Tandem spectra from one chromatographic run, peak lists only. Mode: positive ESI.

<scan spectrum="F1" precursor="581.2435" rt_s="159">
<mz_values>119.0844 133.0650 147.1177 235.1488 239.0470 263.1278 295.1089 307.1176 337.0239 391.3423 393.0848 397.1993 411.1780 469.1160 525.1791 529.5784 531.2733 581.2422</mz_values>
<intensity_values>14 8 11 7 11 27 7 15 92 13 67 26 25 44 194 5 439 1000</intensity_values>
</scan>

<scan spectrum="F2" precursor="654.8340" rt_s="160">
<mz_values>337.0243 338.0277 393.0870 394.0905 469.1183 470.1223 525.1809 526.1846 581.2419 582.2462 635.2630 636.2661 637.3039 638.3079 639.3210 639.3547</mz_values>
<intensity_values>78 10 79 19 44 14 223 104 706 393 11 16 812 1000 22 12</intensity_values>
</scan>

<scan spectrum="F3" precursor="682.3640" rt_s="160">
<mz_values>525.1790 581.2426 637.3059 659.2869 680.1839 682.3634</mz_values>
<intensity_values>18 90 182 185 7 1000</intensity_values>
</scan>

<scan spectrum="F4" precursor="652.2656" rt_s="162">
<mz_values>124.9998 184.0728 185.0786 369.2940 393.0828 397.2421 499.1501 500.1539 523.1652 531.2793 545.1611 555.1458 558.1673 559.1680 559.2097 579.2321 581.2393 614.1613 616.1726 618.1851 618.3383 618.3793 618.4587 618.4935 633.2551 635.2906 635.8540 635.9270 637.2624 637.3046</mz_values>
<intensity_values>10 295 21 14 11 17 23 19 16 33 24 20 20 125 17 65 66 17 31 557 30 193 27 27 18 1000 15 11 11 116</intensity_values>
</scan>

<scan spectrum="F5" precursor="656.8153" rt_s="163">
<mz_values>337.0237 338.0273 339.0288 393.0861 394.0894 395.0905 471.1238 525.1793 526.1834 527.1866 528.1884 581.2424 582.2461 583.2492 584.2505 616.1777 635.2885 637.3057 638.3092 639.3125 640.3152 652.4185 654.3316 656.8119</mz_values>
<intensity_values>23 16 15 18 18 19 15 37 45 95 20 144 104 407 130 11 14 382 89 1000 375 11 48 24</intensity_values>
</scan>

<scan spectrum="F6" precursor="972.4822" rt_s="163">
<mz_values>525.1805 581.2444 582.2468 637.3058 638.3120 654.3332 655.3362 972.4852</mz_values>
<intensity_values>15 128 17 1000 173 255 50 121</intensity_values>
</scan>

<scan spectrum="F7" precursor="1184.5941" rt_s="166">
<mz_values>119.0854 263.1285 307.1181 337.0245 393.0876 397.2014 411.1806 469.1181 525.1816 531.2758 532.2800 548.3021 581.2439 637.3071 654.3329 1184.6016</mz_values>
<intensity_values>26 13 16 24 25 48 26 17 83 1000 10 55 210 296 67 439</intensity_values>
</scan>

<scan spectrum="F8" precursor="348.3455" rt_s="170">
<mz_values>57.0700 71.0876 95.0874 107.0717 136.0581 181.0495 219.0162 237.0193 237.0682 239.2351 247.2364 257.2411 292.9824 313.2732 331.1806 331.2584 331.2775 339.2900 348.3472</mz_values>
<intensity_values>17 28 38 20 31 26 19 20 30 109 31 21 34 566 75 96 349 1000 943</intensity_values>
</scan>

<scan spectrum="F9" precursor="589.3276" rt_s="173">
<mz_values>59.0622 419.1846 553.2557 589.3262</mz_values>
<intensity_values>333 33 1000 935</intensity_values>
</scan>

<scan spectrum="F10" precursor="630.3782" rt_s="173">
<mz_values>100.1121 119.0847 133.0658 263.1279 283.2691 307.1206 397.2006 411.1717 411.1957 419.1768 531.2752 553.2540 553.2916 570.3008 589.3281 589.4418 590.4150 630.3770</mz_values>
<intensity_values>64 72 19 29 14 19 24 12 14 11 360 160 11 11 1000 34 15 544</intensity_values>
</scan>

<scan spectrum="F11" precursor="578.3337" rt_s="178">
<mz_values>119.0858 120.0890 121.0939 133.0639 134.0680 184.0735 263.1250 264.1299 265.1332 307.1201 308.1196 355.3184 397.2024 398.2051 399.2062 411.1811 412.1845 413.1880 478.2532 520.3719 532.2747 533.2805 536.6792 538.3872 578.3384</mz_values>
<intensity_values>168 120 20 43 22 130 20 34 31 12 16 10 13 45 43 11 16 29 12 85 105 704 11 1000 294</intensity_values>
</scan>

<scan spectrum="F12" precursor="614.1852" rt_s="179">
<mz_values>59.0620 119.0845 133.0819 263.1276 264.1305 265.1370 309.1248 317.2696 379.2078 398.2054 399.2082 412.1786 413.1955 415.2543 507.0770 520.3748 532.2780 533.2809 538.3889 554.2549 555.1710 560.4838 569.3748 578.2101 578.2318 578.3351 578.4324 596.1779 597.3166 597.4115 597.4479 612.2446 614.1808</mz_values>
<intensity_values>5 8 7 25 12 14 12 8 6 27 16 12 14 20 16 8 66 495 30 73 171 13 7 11 5 164 13 5 5 9 10 21 1000</intensity_values>
</scan>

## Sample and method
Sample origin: Mus musculus
Preparation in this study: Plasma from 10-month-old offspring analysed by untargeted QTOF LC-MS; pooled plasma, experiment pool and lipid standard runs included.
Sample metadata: treatment: maternal Mediterranean high-fat diet, no BPA; material: plasma; time: 10 months
Title: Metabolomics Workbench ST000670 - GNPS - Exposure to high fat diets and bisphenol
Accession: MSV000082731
